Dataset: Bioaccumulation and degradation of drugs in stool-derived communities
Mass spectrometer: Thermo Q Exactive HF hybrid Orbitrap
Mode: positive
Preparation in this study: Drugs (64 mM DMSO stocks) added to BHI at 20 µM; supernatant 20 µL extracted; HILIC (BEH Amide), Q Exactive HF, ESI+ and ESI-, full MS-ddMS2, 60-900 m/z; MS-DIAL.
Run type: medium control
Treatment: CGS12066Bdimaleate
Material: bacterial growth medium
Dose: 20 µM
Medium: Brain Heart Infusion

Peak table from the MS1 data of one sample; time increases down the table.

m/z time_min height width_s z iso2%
317.1457 2.91 4.9e5 3 - -
157.6102 2.91 4.9e5 2 - -
185.1160 2.91 4.8e5 2 - -
229.0820 2.91 4.4e5 2 - -
334.1247 2.91 4.3e5 2 - -
197.0923 2.91 4.2e5 2 - -
390.9211 2.91 4.1e5 2 - -
396.1617 2.91 3.6e5 2 - -
283.1038 2.91 3.3e5 2 - -
295.1137 2.92 4.3e6 2 1 -
253.1296 2.92 4.0e6 2 - -
305.1456 2.92 3.4e6 2 - -
303.2028 2.92 3.4e6 3 1 -
262.1035 2.92 2.5e6 2 - -
161.1285 2.92 2.0e6 3 - -
646.3231 2.92 1.9e6 3 3 -
231.0977 2.92 1.6e6 4 - -
238.0923 2.92 1.5e6 2 - -
381.7109 2.92 1.2e6 2 2 -
309.1294 2.92 1.1e6 2 - -
292.1028 2.92 9.7e5 2 - -
253.0854 2.92 9.5e5 2 - -
378.1508 2.92 8.8e5 2 - -
249.1452 2.92 7.5e5 2 - -
432.2442 2.92 7.4e5 5 - -
323.6652 2.92 7.4e5 2 2 -
347.1562 2.92 7.1e5 5 - -
389.2155 2.92 7.1e5 3 - -
353.1561 2.92 6.9e5 2 - -
344.2006 2.92 6.8e5 2 - -
171.1127 2.92 6.5e5 2 - -
389.1668 2.92 6.1e5 3 - -
666.6625 2.92 4.8e5 2 3 -
633.3471 2.92 4.2e5 2 - -
143.1054 2.93 4.0e6 2 - -
375.2238 2.93 3.6e6 4 - -
136.5896 2.93 2.5e6 2 - -
285.2034 2.93 2.3e6 2 - -
313.1750 2.93 1.1e6 2 - -
361.2081 2.93 1.1e6 4 - -
